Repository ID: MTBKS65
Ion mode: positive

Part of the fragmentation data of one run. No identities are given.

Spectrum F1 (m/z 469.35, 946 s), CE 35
227.24:21 340.13:35 347.93:28 408.88:32 413.69:33 422.90:40 432.68:38 440.17:27 451.18:100 460.69:51

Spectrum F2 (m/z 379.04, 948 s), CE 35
309.97:30 310.97:100

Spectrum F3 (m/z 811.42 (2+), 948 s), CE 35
666.75:11 679.79:21 680.50:39 723.05:11 736.64:100 737.50:20 788.19:18 793.59:8 1164.55:13 1165.63:11

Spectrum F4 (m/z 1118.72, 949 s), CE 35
649.53:32 668.67:35 758.44:49 1027.34:53 1085.95:100 1100.12:17

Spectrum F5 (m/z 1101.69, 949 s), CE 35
485.29:17 504.18:5 607.30:11 647.38:29 665.22:100 891.53:5 892.52:6 970.35:9 1043.51:18 1083.53:32

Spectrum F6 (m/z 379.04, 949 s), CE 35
309.96:31 310.98:100

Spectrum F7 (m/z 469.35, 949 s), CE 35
290.22:12 371.14:16 389.29:14 395.14:29 412.02:100 416.27:41 433.38:13 435.39:15 451.06:22 457.87:31

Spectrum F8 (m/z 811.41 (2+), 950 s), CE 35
680.06:53 680.96:13 722.62:15 736.63:100 737.49:22 788.11:20 1065.49:7 1164.64:16 1165.57:14 1221.59:7

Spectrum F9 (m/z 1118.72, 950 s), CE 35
666.74:59 793.05:45 828.36:100 985.06:30 987.60:29

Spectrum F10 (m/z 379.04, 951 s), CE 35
310.03:39 310.99:100

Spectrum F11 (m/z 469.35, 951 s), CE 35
261.35:70 311.11:59 323.26:34 409.00:42 412.26:55 418.00:63 419.60:100 427.84:59 450.75:83 454.45:99

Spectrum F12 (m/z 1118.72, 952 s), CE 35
681.61:28 986.23:19 987.72:100

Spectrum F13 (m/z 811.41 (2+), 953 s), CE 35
666.13:16 680.10:51 680.95:16 722.68:13 736.31:39 737.03:100 788.25:19 1066.56:8 1164.50:12 1165.52:20

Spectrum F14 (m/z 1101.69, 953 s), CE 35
485.30:16 486.19:9 607.33:7 647.33:28 665.28:100 891.39:8 892.40:6 970.41:8 1043.46:20 1083.50:30

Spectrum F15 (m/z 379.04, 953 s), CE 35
310.05:35 311.00:100

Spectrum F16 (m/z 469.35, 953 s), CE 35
195.10:58 326.00:53 351.39:22 371.36:39 412.24:75 423.22:100 424.25:23 437.78:47 450.94:62 453.87:62

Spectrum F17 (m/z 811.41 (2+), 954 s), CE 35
666.26:13 679.76:13 680.50:54 722.70:14 736.70:100 737.48:33 788.23:13 788.90:9 793.67:11 1165.63:19

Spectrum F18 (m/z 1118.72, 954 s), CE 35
606.62:100

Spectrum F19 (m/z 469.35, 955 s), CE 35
224.19:14 307.44:12 360.45:28 395.31:13 396.49:24 411.83:42 423.02:100 451.03:57 452.21:19 457.24:40

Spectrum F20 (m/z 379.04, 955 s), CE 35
309.95:31 310.95:100

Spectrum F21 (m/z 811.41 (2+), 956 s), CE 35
666.50:8 679.88:23 680.51:36 722.76:11 736.69:100 737.47:24 788.13:14 1164.52:11 1165.57:16 1222.68:8

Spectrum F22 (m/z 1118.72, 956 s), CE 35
501.33:54 787.47:79 1100.92:100 1109.07:38

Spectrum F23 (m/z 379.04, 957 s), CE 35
309.98:32 310.93:100

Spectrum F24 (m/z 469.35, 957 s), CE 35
227.16:34 295.25:67 399.33:38 414.98:39 418.42:38 423.21:100 425.02:46 450.73:41 453.05:39 460.40:44

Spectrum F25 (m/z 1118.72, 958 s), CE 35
607.08:44 911.81:29 1088.81:100

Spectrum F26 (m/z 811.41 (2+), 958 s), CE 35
666.20:16 680.14:55 681.01:17 722.75:15 736.28:39 736.98:100 788.22:21 1164.50:14 1165.55:16 1222.47:7

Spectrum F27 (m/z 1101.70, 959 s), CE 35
339.20:5 485.30:17 486.21:9 607.39:7 647.30:26 665.26:100 891.34:6 892.43:6 1043.42:17 1083.62:25

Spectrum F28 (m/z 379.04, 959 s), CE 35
309.91:29 310.94:100

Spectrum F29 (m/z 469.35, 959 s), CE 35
187.31:12 323.22:14 356.90:22 417.74:18 423.09:77 424.87:15 425.53:28 433.26:13 451.20:100 459.96:19

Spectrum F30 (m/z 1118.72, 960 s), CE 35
359.11:27 500.40:47 802.79:40 806.39:26 1028.34:100

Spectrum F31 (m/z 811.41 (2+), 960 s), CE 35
666.23:13 680.16:50 681.02:14 723.01:20 736.70:100 737.56:26 788.32:15 793.58:8 1164.57:13 1165.62:18

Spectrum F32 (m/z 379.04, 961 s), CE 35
309.97:32 310.96:100

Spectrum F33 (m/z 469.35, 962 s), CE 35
249.29:13 307.09:15 360.91:18 411.83:100 422.85:23 423.48:20 426.39:15 449.15:17 451.00:41 456.93:12

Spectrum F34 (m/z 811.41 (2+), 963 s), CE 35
666.55:11 679.80:20 680.44:44 722.70:12 736.69:100 737.47:29 788.43:20 1065.42:6 1164.61:12 1165.57:14

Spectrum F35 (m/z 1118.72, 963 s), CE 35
749.61:100 1008.63:24 1100.64:38

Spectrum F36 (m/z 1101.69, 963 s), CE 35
485.31:19 486.28:7 504.31:5 607.33:11 647.22:29 665.29:100 892.33:5 970.40:7 1043.49:22 1083.60:29

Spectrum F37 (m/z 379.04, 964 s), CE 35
310.05:41 310.94:100

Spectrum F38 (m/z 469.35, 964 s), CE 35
339.25:51 388.00:35 413.45:88 422.92:83 432.82:52 440.36:75 441.49:95 450.60:37 451.48:73 461.12:100

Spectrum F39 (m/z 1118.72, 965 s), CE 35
563.39:50 609.26:13 793.81:100 867.54:39 1057.05:22

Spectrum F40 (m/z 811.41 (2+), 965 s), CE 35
666.08:15 680.35:83 722.76:16 736.30:36 736.90:100 737.58:30 788.31:22 793.66:10 1164.54:13 1165.57:22

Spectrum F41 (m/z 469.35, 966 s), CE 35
289.04:31 299.56:25 397.98:30 401.02:42 417.66:59 437.96:28 440.39:26 450.73:43 452.09:100 454.04:40

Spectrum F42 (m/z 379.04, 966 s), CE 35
309.99:29 310.97:100

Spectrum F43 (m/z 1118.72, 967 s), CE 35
607.64:8 748.19:14 790.51:29 1050.18:100

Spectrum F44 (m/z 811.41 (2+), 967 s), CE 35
666.20:17 680.12:63 681.04:14 722.70:18 736.36:63 737.01:100 787.87:12 788.64:22 1164.57:21 1165.55:20

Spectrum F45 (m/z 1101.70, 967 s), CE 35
339.24:7 485.29:19 486.32:9 607.44:10 647.25:30 665.25:100 891.41:6 892.32:7 1043.38:15 1083.55:32

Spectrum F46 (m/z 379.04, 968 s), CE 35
309.99:30 311.00:100

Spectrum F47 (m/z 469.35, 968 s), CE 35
209.34:39 307.26:33 311.38:22 331.38:24 356.77:31 365.16:25 377.23:23 407.34:35 424.14:35 451.35:100

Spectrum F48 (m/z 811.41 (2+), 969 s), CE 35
666.13:18 680.14:65 681.04:16 722.66:17 736.30:52 737.03:100 788.48:17 794.01:9 1164.47:17 1165.59:19

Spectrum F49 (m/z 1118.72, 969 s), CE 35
938.72:100 1100.61:37

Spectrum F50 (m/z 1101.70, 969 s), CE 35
339.26:5 485.28:18 486.27:8 607.43:9 647.28:30 665.29:100 891.43:6 892.42:7 1043.35:20 1083.62:28

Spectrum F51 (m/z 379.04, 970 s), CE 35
310.06:40 310.97:100

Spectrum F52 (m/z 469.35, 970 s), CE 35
235.12:51 323.31:59 324.18:44 348.81:73 400.24:52 423.15:100 426.54:62 438.77:54 447.79:44 451.79:70

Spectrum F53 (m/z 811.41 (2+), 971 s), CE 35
666.14:12 680.13:51 681.00:9 722.61:14 736.62:100 737.49:21 788.16:16 793.93:8 1164.52:12 1165.52:12

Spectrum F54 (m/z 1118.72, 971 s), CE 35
1002.23:24 1100.25:100

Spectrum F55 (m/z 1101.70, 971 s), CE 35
339.15:7 391.28:6 485.26:18 486.28:7 607.35:9 647.38:32 665.24:100 892.32:9 1043.33:25 1083.65:26

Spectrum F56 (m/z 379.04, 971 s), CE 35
310.08:37 310.96:100

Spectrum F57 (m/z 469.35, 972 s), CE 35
222.39:50 276.18:75 322.80:53 339.13:44 348.99:100 363.08:51 410.23:46 417.58:85 423.24:76 450.97:64

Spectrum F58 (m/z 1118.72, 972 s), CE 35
910.51:100 1060.45:22

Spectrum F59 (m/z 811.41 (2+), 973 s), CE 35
679.78:21 680.46:31 722.67:11 736.62:100 737.45:22 788.11:18 788.93:8 793.69:9 1164.54:14 1165.54:11

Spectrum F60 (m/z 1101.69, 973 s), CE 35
485.27:15 486.21:8 504.39:6 607.32:6 647.23:31 665.31:100 891.36:9 892.31:8 1043.45:19 1083.56:33

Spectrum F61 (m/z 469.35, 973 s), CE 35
235.31:43 330.27:53 411.77:100 412.57:43 425.26:57 427.84:84 431.20:51 450.82:90 455.12:58 456.04:57

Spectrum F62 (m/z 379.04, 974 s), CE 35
310.01:32 310.98:100

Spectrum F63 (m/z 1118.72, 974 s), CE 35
788.82:38 962.68:17 1017.89:100

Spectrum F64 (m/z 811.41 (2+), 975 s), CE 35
666.58:12 679.83:20 680.58:44 722.82:10 736.68:100 737.50:32 788.23:16 793.33:8 1164.56:11 1165.62:17

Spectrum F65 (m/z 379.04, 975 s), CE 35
309.92:30 310.93:100

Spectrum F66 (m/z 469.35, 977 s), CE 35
235.06:37 323.34:40 339.89:30 368.88:38 371.11:45 387.29:29 419.76:70 423.26:47 424.93:100 431.76:37

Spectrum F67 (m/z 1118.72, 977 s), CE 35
926.51:68 987.45:65 1079.30:100 1091.24:32

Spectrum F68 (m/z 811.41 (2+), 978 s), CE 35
666.50:13 680.26:60 681.03:12 722.75:13 736.47:59 737.22:100 788.28:23 1164.52:16 1165.62:16 1222.68:10

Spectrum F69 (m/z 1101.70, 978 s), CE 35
485.30:15 486.29:6 504.26:5 607.25:10 647.25:30 665.23:100 891.38:8 970.43:6 1043.45:19 1083.51:25

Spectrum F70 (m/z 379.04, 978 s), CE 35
310.08:45 310.93:100

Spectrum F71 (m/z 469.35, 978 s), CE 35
293.22:42 323.28:47 340.34:47 369.09:76 425.19:64 428.08:32 431.30:49 451.32:39 452.24:64 453.31:100

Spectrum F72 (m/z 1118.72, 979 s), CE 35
658.23:100 678.88:41

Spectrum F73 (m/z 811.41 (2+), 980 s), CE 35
666.13:15 680.07:48 680.97:9 722.66:14 736.63:100 737.46:22 788.13:19 1065.36:8 1164.51:15 1165.62:13

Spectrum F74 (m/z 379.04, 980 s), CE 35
310.02:34 310.98:100

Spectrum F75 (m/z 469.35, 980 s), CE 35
201.41:41 305.77:52 324.38:37 350.61:47 374.30:94 379.04:76 423.21:44 424.15:39 427.78:100 451.22:40

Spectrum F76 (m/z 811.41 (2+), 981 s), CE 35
666.06:10 680.07:44 680.94:8 722.72:13 736.62:100 737.47:18 788.16:19 1065.49:8 1164.52:17 1165.60:10

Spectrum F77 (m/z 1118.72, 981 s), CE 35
385.93:100 649.63:27

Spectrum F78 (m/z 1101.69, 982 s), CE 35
339.22:6 485.30:17 486.36:7 607.32:8 647.35:27 665.22:100 891.46:8 988.51:6 1043.44:22 1083.58:27

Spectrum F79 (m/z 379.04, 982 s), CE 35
309.97:29 310.95:100

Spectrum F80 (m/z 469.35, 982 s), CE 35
147.49:18 227.89:26 276.11:36 307.35:62 326.88:31 406.04:27 427.98:21 450.98:67 452.01:17 460.07:100

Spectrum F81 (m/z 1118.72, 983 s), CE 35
666.13:100 997.64:38 1086.43:62 1100.87:94

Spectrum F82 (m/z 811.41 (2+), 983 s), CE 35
666.15:10 680.15:47 680.98:9 723.03:10 736.62:100 737.47:23 788.60:17 794.03:8 1164.51:12 1165.54:14

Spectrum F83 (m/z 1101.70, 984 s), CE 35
339.22:6 485.30:14 486.32:5 607.35:8 647.31:30 665.29:100 891.37:7 892.30:5 1043.37:21 1083.61:24

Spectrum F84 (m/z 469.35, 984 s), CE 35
234.98:84 284.49:36 354.10:41 379.26:54 410.15:43 439.03:61 441.16:54 451.04:100 451.98:39 460.71:55

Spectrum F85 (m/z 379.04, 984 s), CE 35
309.97:32 310.94:100

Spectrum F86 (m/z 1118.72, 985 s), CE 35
616.68:100 1060.48:9 1086.96:98

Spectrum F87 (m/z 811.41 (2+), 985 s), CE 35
666.20:14 680.14:62 681.03:14 722.70:17 736.70:100 737.49:28 788.26:15 793.61:13 1164.53:14 1165.55:15

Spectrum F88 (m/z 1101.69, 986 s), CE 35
339.27:8 485.31:15 486.25:7 607.28:9 647.36:28 665.24:100 891.36:6 970.47:7 1043.44:18 1083.63:24

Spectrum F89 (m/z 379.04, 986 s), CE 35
310.00:30 311.00:100

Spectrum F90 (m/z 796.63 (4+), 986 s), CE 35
619.30:39 690.26:49 719.32:44 759.61:38 768.47:100 777.47:51 825.39:25 864.42:57 898.93:60 993.42:40

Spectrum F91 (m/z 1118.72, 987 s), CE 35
988.37:37 1046.92:100

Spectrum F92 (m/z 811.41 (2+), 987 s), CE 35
666.20:12 680.13:51 681.00:12 722.62:11 736.68:100 737.57:17 788.59:16 794.08:7 1164.52:14 1165.49:11

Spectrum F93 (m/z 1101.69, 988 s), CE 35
485.25:16 486.23:9 607.30:8 647.32:25 665.30:100 891.43:10 892.34:5 970.42:6 1043.61:15 1083.58:26

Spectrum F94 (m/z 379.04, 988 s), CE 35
309.97:31 310.96:100

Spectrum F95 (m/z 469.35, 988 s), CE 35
306.36:32 307.12:44 308.31:37 367.17:28 371.27:43 425.06:30 434.25:33 451.07:55 452.25:28 457.01:100

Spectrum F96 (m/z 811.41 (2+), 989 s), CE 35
666.14:12 679.83:20 680.52:40 722.96:8 736.67:100 737.48:26 788.60:17 1065.48:6 1164.52:11 1165.54:14

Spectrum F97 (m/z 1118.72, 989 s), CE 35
1100.60:100

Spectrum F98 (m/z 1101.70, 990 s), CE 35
485.33:19 486.25:7 607.48:7 647.33:26 665.24:100 891.42:10 892.41:6 970.37:6 1043.35:21 1083.48:35

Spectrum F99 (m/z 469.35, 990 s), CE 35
340.10:57 343.30:39 347.30:37 389.03:40 407.66:53 423.17:100 449.65:43 451.15:56 452.23:43 460.64:42

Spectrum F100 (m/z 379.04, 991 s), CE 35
310.01:32 310.95:100

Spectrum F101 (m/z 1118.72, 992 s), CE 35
943.25:100 1082.14:13

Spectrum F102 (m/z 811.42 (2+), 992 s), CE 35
666.57:10 679.82:24 680.55:39 722.67:11 736.64:100 737.47:23 788.53:13 793.47:11 1164.59:15 1165.61:12

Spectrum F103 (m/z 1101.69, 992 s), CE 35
339.17:5 485.33:23 607.40:11 647.33:31 665.29:100 891.39:9 892.48:6 970.55:6 1043.35:16 1083.56:30

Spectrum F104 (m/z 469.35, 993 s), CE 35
209.29:26 297.13:48 353.02:35 372.52:75 396.93:33 407.31:27 420.77:30 422.73:51 423.46:26 450.98:100

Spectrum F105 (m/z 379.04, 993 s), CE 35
309.95:32 310.96:100

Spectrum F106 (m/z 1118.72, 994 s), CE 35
988.97:100 1109.45:98

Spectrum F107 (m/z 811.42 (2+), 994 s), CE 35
666.14:9 680.18:49 680.91:11 722.79:12 736.78:100 737.55:23 788.45:22 794.04:7 1164.57:10 1165.60:13

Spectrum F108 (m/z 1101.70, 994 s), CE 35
339.26:6 485.31:16 486.29:9 607.23:11 647.34:31 665.23:100 891.39:6 892.29:6 1043.38:15 1083.67:32

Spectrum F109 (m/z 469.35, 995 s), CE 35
247.11:43 303.47:27 352.97:29 355.16:100 379.20:56 385.78:43 397.37:55 422.80:33 427.79:52 451.96:66

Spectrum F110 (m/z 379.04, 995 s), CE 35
310.05:38 311.06:100

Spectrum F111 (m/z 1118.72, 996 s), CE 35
346.04:15 571.00:26 764.07:35 909.35:12 1118.94:100

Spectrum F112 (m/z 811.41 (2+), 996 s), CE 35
666.34:13 680.17:37 681.04:17 722.99:11 736.97:100 788.30:17 793.59:8 1066.51:6 1164.53:8 1165.55:15

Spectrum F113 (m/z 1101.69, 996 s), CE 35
485.38:22 486.27:7 607.41:9 647.31:26 665.26:100 891.37:6 892.44:6 970.49:7 1043.43:17 1083.63:25

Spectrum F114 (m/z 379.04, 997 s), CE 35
309.97:32 310.95:100

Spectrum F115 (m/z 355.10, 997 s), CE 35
145.11:4 163.07:100

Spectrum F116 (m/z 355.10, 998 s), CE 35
145.10:4 163.07:100

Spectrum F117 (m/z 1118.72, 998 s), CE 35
571.89:45 713.57:27 763.97:100 1020.50:53

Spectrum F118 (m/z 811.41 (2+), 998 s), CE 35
666.16:13 680.16:49 681.00:11 722.78:12 736.66:100 737.37:20 788.19:20 1066.47:7 1164.52:16 1165.52:13
